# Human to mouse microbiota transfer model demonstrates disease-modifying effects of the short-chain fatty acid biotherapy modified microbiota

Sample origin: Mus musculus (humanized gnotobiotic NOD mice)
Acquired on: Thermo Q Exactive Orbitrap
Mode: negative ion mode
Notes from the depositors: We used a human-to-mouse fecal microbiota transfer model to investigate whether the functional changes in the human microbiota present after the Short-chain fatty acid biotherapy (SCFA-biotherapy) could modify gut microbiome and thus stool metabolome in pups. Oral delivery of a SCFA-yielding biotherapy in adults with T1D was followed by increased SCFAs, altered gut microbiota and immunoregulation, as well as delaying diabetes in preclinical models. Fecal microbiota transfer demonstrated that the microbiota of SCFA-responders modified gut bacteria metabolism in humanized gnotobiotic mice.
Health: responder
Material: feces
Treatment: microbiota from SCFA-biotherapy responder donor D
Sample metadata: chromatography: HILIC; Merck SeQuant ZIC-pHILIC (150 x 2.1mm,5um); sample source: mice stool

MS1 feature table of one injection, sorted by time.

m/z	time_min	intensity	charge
179.0569	9.14	3.0e5	-
333.0285	9.14	2.9e5	-
156.0302	9.16	7.4e5	-
235.0723	9.16	4.8e5	-
186.0406	9.16	3.0e5	-
211.0279	9.17	6.7e5	-
178.0179	9.17	6.5e5	-
221.0127	9.17	4.3e5	-
232.0284	9.17	4.2e5	-
205.0353	9.17	4.0e5	-
404.6954	9.17	3.2e5	-
269.1505	9.17	3.0e5	-
256.1301	9.17	2.8e5	-
216.0597	9.17	2.6e5	-
266.1030	9.19	1.5e6	-
234.0627	9.19	1.2e6	-
297.0363	9.19	4.3e5	-
314.1228	9.19	3.8e5	-
347.1242	9.19	3.6e5	-
120.0454	9.19	3.5e5	-
191.0559	9.21	1.3e6	-
268.5604	9.21	9.2e5	-
148.0766	9.21	7.2e5	-
291.0542	9.21	5.9e5	-
169.0981	9.21	2.6e5	-
307.0492	9.22	1.2e6	-
193.0502	9.22	8.0e5	-
463.0878	9.22	3.3e5	-
320.1288	9.22	2.7e5	-
222.0774	9.24	3.8e5	-
231.0417	9.24	3.1e5	-
571.1116	9.24	2.8e5	-
809.3942	9.24	2.7e5	-
344.1821	9.25	7.2e5	-
331.1637	9.25	5.3e5	-
171.5876	9.25	2.9e5	-
223.0638	9.27	1.0e6	-
148.0073	9.27	3.0e5	-
232.0645	9.27	2.9e5	-
123.0562	9.27	2.9e5	-
408.0935	9.27	2.8e5	-
267.0838	9.27	2.6e5	-
191.0018	9.28	2.1e6	-
135.0450	9.28	1.1e6	-
174.0558	9.28	8.4e5	-
377.1562	9.28	8.3e5	-
834.3772	9.28	4.4e5	-
267.0982	9.28	3.3e5	-
165.0666	9.30	2.1e6	-
134.0471	9.30	1.6e6	-
238.0831	9.30	1.3e6	-
371.2183	9.30	1.1e6	-
404.1939	9.30	9.9e5	1
282.1096	9.30	9.6e5	-
191.0825	9.30	3.5e5	-
261.0872	9.30	3.4e5	-
381.1307	9.30	3.1e5	-
298.5710	9.31	2.5e6	-
130.0870	9.31	9.4e5	-
210.0407	9.31	7.4e5	-
236.1037	9.31	6.8e5	-
370.1136	9.31	5.6e5	-
167.0018	9.31	4.9e5	-
239.1032	9.31	4.7e5	-
530.1285	9.31	4.1e5	-
374.1570	9.31	3.5e5	-
375.1295	9.31	3.2e5	-
332.0982	9.31	3.2e5	-
325.0927	9.31	3.0e5	-
280.0942	9.31	3.0e5	-
284.1258	9.31	2.7e5	-
182.0458	9.33	1.4e6	-
369.0492	9.33	7.0e5	-
285.0614	9.33	6.9e5	-
138.0559	9.33	6.9e5	-
195.0771	9.33	6.3e5	-
833.8756	9.33	4.9e5	1
619.1273	9.33	4.2e5	-
170.0457	9.33	3.0e5	-
265.1193	9.33	2.8e5	-
222.9739	9.34	5.0e5	-
282.0616	9.34	3.7e5	-
179.0461	9.34	3.3e5	-
240.0639	9.34	2.8e5	-
342.1177	9.34	2.6e5	-
335.0607	9.36	9.4e5	-
253.1305	9.36	3.9e5	-
212.0927	9.36	3.7e5	-
599.1505	9.37	9.5e5	-
293.1433	9.37	9.1e5	-
116.0715	9.37	5.4e5	-
185.1056	9.37	4.1e5	-
327.1673	9.37	4.1e5	-
269.1386	9.37	2.9e5	-
331.1193	9.39	5.0e5	-
208.0616	9.39	5.0e5	-
166.0179	9.39	4.5e5	-
134.0660	9.39	2.9e5	-
303.1430	9.39	2.6e5	-
212.0563	9.40	2.0e6	-
